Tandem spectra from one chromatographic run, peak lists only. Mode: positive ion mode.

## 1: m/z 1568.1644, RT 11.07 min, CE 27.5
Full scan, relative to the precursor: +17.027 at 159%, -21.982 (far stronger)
1221.0179	64
788.4794	63
723.4965	82
625.5166	80
599.5018	69
279.2497	53
278.5945	42
254.2636	40
240.8078	43
216.6326	45
184.0739	999
146.9821	58
123.8762	30
117.9832	29

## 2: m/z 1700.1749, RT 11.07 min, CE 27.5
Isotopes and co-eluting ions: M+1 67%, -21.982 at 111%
1663.6923	45
625.5220	37
448.4220	29
184.0739	999
180.5332	25
149.7294	21
146.9816	28
125.0005	31

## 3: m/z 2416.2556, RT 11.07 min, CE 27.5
1981.7057	362
963.5498	341
809.5914	488
808.5880	841
750.5203	333
749.5132	545
626.5249	424
625.5203	883
581.3637	286
205.7068	216
198.0880	301
184.0737	999

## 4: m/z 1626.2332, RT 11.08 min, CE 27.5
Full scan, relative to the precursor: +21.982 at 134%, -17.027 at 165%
1474.3346	107
1234.4733	102
625.5159	98
418.4119	86
191.9515	56
185.0767	175
184.0739	999
155.6694	55
153.8800	52
153.8673	51
126.6755	45
125.0000	58
113.9156	45

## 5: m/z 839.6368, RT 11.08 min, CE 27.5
414.9899	52
350.0266	43
186.0786	196
185.0774	286
184.0740	999
91.9523	202
86.0966	62
83.0591	37

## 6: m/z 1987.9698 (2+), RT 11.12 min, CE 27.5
2838.9683	23
1595.1594	45
1594.1943	70
810.5963	36
809.5878	296
808.5849	999
800.6279	29
750.5146	164
749.5114	604
626.5225	160
625.5184	722
604.5429	40
603.5373	143
465.2398	21

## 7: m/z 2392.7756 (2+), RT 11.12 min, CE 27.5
2164.8831	57
1594.1726	66
1184.6523	41
905.2402	46
833.5933	66
832.5834	193
830.1304	42
809.5893	286
808.5863	999
773.5151	110
750.5203	107
749.5121	488
694.9186	39
650.5263	40
649.5146	170
626.5260	115
625.5188	595
616.9977	42
616.3867	39
603.5408	104

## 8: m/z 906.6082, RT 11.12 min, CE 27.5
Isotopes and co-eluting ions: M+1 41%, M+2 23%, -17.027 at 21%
875.9613	145
435.7242	123
422.0973	118
369.0444	116
91.9517	999

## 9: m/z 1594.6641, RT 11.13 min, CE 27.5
809.5865	27
808.5844	467
750.5149	32
749.5113	506
626.5224	75
625.5186	999
603.5368	261
465.2365	37
198.0896	51
184.0741	55
146.9822	453

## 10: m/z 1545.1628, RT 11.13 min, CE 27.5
346.6415	48
288.3752	45
263.2520	42
185.0777	48
184.0741	999
179.6498	36
168.1988	36
165.8864	35
163.6526	34
157.7418	37

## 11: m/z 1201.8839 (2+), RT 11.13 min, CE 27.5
1677.3307	57
1639.5466	52
809.5855	229
808.5853	805
763.8474	43
750.5148	195
749.5125	657
626.5173	236
625.5182	999
604.5426	87
603.5386	232
590.4974	36
465.2408	41
341.7537	32
341.2024	31
331.8722	34
206.6788	27
198.0889	33
184.0750	34
178.8151	26
168.4140	25

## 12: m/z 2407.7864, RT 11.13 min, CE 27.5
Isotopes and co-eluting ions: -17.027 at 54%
2191.4663	196
809.5886	207
808.5858	323
749.5092	388
626.5232	453
625.5214	554
603.5412	303
474.7576	149
459.6171	144
294.4464	136
198.0896	163
187.4627	98
184.0877	176
184.0738	999
175.1612	136
170.1568	125
169.3859	101
168.2429	120

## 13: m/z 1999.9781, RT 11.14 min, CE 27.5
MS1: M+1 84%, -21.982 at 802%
832.5908	152
809.5903	217
808.5804	586
773.5097	137
750.5132	204
749.5114	632
744.6858	102
649.5225	349
626.5233	283
625.5178	999
604.5403	117
603.5385	346
457.8067	90
386.4759	91
198.0896	214
184.0734	248
152.0213	57
149.9306	63
146.9822	537

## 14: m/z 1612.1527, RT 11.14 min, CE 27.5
829.7394	294
736.1252	410
710.3354	273
554.3769	258
338.1857	238
322.4837	259
227.4169	215
184.0736	999
162.9565	263
151.2287	198

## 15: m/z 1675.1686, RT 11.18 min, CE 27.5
786.6042	24
184.0740	999
124.9997	39

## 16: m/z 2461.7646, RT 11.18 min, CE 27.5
2414.2266	74
2078.0847	72
889.5615	60
753.2621	70
663.9457	55
621.9905	56
553.4364	50
542.5558	62
507.7791	92
385.8661	60
184.0738	999
183.2202	32
170.3398	39
169.3190	39

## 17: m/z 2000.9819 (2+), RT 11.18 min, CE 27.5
3023.7239	71
1594.1512	65
1553.7642	57
834.5948	89
833.5923	99
832.5930	161
810.5947	89
809.5893	529
808.5862	999
800.6371	56
775.5282	49
774.5142	93
773.5112	120
750.5241	221
749.5088	723
651.5348	91
650.5178	67
649.5174	203
626.5253	299
625.5167	733
604.5430	49
603.5383	173
465.2412	72
411.8398	40

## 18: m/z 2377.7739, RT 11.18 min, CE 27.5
1873.1188	99
1591.6862	107
1198.8840	194
1198.3737	195
948.5593	97
824.5495	177
809.5886	80
808.5905	182
806.0803	82
805.5703	141
786.6068	123
669.6816	84
663.4492	99
663.0554	63
630.3146	69
626.5201	83
625.5203	176
603.5366	161
584.0042	71
574.5387	66
524.6628	62
507.3656	68
506.3666	220
502.3305	409
456.9724	52
342.0336	59
292.2864	57
257.7047	59
228.0143	63
225.5614	52
209.5274	56
207.5596	50
198.0894	290
196.3934	48
184.0739	999

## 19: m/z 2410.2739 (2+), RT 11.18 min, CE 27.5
3719.3000	374
3572.8096	373
1157.0090	349
1072.9093	264
939.4583	300
808.5963	512
787.6071	398
786.6050	999
625.5222	323
594.9847	236
504.4167	262
400.8104	225
349.4232	196

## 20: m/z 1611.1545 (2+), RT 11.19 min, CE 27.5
2556.3855	973
2522.5051	840
1743.5669	884
1726.6843	825
1130.3055	831
852.3617	751
825.5767	776
766.4948	911
765.4981	999
687.4993	640
667.0944	730
576.6015	759
474.0933	608
432.0583	591
386.5694	604
257.5134	515
224.0424	519

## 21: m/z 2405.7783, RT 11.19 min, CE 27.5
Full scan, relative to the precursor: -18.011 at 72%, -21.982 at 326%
2019.2275	293
1825.9697	219
1796.0399	260
1666.0159	261
809.5925	390
808.5889	606
749.5108	624
650.5215	202
649.5202	220
626.5224	490
625.5159	999
491.6007	213
454.7205	197
440.3428	190
342.6364	170
341.2086	185
228.2067	141
207.9721	146
198.0895	227
184.0734	398

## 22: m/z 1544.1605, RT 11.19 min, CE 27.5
1166.4021	78
348.3664	43
205.7535	41
191.5733	49
184.0739	999
174.2292	41
172.6938	37
133.3204	30
124.9995	34
115.6128	32

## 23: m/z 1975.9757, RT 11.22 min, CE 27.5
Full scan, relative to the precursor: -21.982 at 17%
1239.3254	25
809.5891	33
808.5871	297
786.6043	80
750.5123	36
749.5102	271
626.5248	56
625.5201	364
603.5353	91
507.8279	22
507.7582	26
502.3319	27
198.0892	63
184.0739	999
146.9822	163

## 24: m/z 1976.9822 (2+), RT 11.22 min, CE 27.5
1595.1860	67
1594.1932	88
1573.2260	41
1572.1973	73
810.5944	40
809.5886	347
808.5849	999
800.6186	62
787.6050	122
786.6030	432
750.5137	161
749.5117	556
627.5282	20
626.5213	150
625.5186	587
604.5430	24
603.5353	108
506.3607	22
502.3301	37
465.2371	22

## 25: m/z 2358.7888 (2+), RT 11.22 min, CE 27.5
1573.1992	142
1572.2041	249
800.6183	53
787.6056	199
786.6031	999

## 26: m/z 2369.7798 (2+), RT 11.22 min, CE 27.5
1595.1949	87
1594.1935	128
1573.2059	61
1572.2006	72
810.5931	42
809.5894	317
808.5850	999
800.6196	69
787.6052	124
786.6031	344
782.5690	27
750.5170	114
749.5129	460
626.5216	119
625.5191	373
603.5358	100
502.3301	22

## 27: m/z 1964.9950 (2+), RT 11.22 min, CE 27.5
1574.1921	44
1573.2030	142
1572.2002	197
800.6186	40
788.6053	41
787.6071	291
786.6030	999
524.3757	23

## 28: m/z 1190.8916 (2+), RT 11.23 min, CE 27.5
2016.0109	37
1543.4636	37
1096.2156	33
809.5900	97
808.5828	271
803.8523	32
786.5988	130
750.5189	70
749.5093	217
626.5231	67
625.5198	293
603.5408	98
534.4509	27
502.3330	43
366.4294	26
356.6971	28
334.0580	26
281.7105	33
255.2966	24
218.6702	23
198.0897	27
185.0787	27
184.0739	999

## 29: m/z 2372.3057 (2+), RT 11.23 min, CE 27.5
3025.7634	40
2146.8296	34
1597.1898	72
1596.1749	97
1595.1869	139
1594.1948	65
1575.2267	35
1574.1931	77
1573.2069	112
1572.1937	57
1188.6433	29
811.6007	70
810.5887	319
809.5884	823
808.5852	999
801.6199	40
800.6225	77
789.6196	35
788.6073	102
787.6071	400
786.7466	39
786.6035	620
751.5108	131
750.5154	368
749.5121	468
627.5261	100
626.5232	349
625.5190	568
604.5437	79
603.5415	96
502.3371	41
432.9109	23
425.5759	28

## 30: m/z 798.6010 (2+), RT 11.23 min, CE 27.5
184.0740	999
125.0003	27

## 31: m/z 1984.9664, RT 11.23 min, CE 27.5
1274.2151	140
1212.6781	135
1199.3612	176
1198.8616	221
1198.3794	345
1108.8347	234
1104.7908	236
984.2760	144
969.9335	145
832.9207	135
825.5547	166
824.5494	308
806.0757	305
805.5789	287
794.0822	148
765.4865	183
663.4434	202
604.5406	187
603.5349	389
506.3622	917
503.3346	126
502.3299	901
502.2652	159
369.5197	124
321.2758	122
307.9996	100
300.3065	101
198.0898	538
197.1103	79
184.0739	999
171.0885	76
171.0561	79
171.0401	78
168.7493	79

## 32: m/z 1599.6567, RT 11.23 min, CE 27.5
506.3622	20
502.3311	46
198.0897	31
185.0777	87
184.0740	999
125.0003	31

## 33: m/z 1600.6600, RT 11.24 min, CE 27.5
506.3645	32
502.3322	52
198.0896	45
186.0782	36
185.0777	126
184.0740	999
125.0000	30

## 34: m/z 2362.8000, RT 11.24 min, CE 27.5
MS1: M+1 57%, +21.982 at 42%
2310.6580	21
2263.8284	23
1866.0762	25
941.1367	22
809.5936	39
808.5870	56
788.6124	28
787.6102	50
786.6079	49
749.5159	43
626.5247	44
625.5219	60
198.0897	28
186.0788	39
185.0778	122
184.0740	999

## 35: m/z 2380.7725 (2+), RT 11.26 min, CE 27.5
1595.1848	56
1594.1835	102
810.5934	29
809.5881	257
808.5850	999
800.6182	40
750.5155	123
749.5118	533
626.5215	114
625.5186	548
604.5386	21
603.5364	103

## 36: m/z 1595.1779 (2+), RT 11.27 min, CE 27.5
1595.1898	29
810.5892	31
809.5882	617
808.5848	999
750.5151	443
749.5117	729
626.5219	490
625.5185	961
604.5396	111
603.5365	214
465.2385	46

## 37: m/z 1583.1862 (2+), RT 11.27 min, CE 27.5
1595.1851	38
1594.1754	37
1574.2084	32
1573.1997	61
1572.1899	33
1191.3846	21
1190.8883	83
1048.7593	25
1044.1454	20
810.5930	57
809.5870	474
808.5845	999
801.6224	22
800.6232	42
798.6001	21
788.6215	30
787.6035	203
786.6034	491
751.5175	48
750.5143	296
749.5101	635
627.5255	31
626.5212	340
625.5181	835
604.5317	74
603.5349	217
507.3680	22
506.3614	91
503.3350	56
502.3294	172
465.2405	28

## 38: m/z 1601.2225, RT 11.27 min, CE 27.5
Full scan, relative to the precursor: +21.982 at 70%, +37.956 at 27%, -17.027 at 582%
1351.7122	35
866.8215	29
603.5378	33
506.3609	45
503.3296	29
502.3336	84
491.6184	25
366.3412	21
199.0920	31
198.0894	74
186.0777	50
185.0779	138
184.0739	999
146.9823	20
125.0000	39

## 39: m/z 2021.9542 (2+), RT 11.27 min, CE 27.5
2240.5283	31
2156.7827	35
1596.1760	39
1595.1863	45
1594.1659	71
1070.9846	32
810.5930	32
809.5898	329
808.5854	999
781.7784	28
764.1819	26
763.8253	28
750.5132	188
749.5115	542
626.5209	165
625.5192	599
603.5363	100
580.9880	23
504.1304	26
463.8562	28
375.6211	24
314.2623	23
313.4239	23
295.1626	23
294.2832	21

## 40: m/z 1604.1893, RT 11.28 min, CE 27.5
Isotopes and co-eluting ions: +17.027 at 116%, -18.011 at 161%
1544.5801	55
1306.8226	46
1031.3577	48
946.4083	43
666.8828	43
384.5884	35
383.8790	35
328.9475	35
303.4659	31
263.2549	39
201.4368	28
198.0882	28
184.0739	999
169.8679	25
146.9814	60
139.7076	20
134.0905	21
133.6702	21
125.5554	22
124.9994	22

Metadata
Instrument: Thermo Q Exactive Orbitrap
Run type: pooled QC
This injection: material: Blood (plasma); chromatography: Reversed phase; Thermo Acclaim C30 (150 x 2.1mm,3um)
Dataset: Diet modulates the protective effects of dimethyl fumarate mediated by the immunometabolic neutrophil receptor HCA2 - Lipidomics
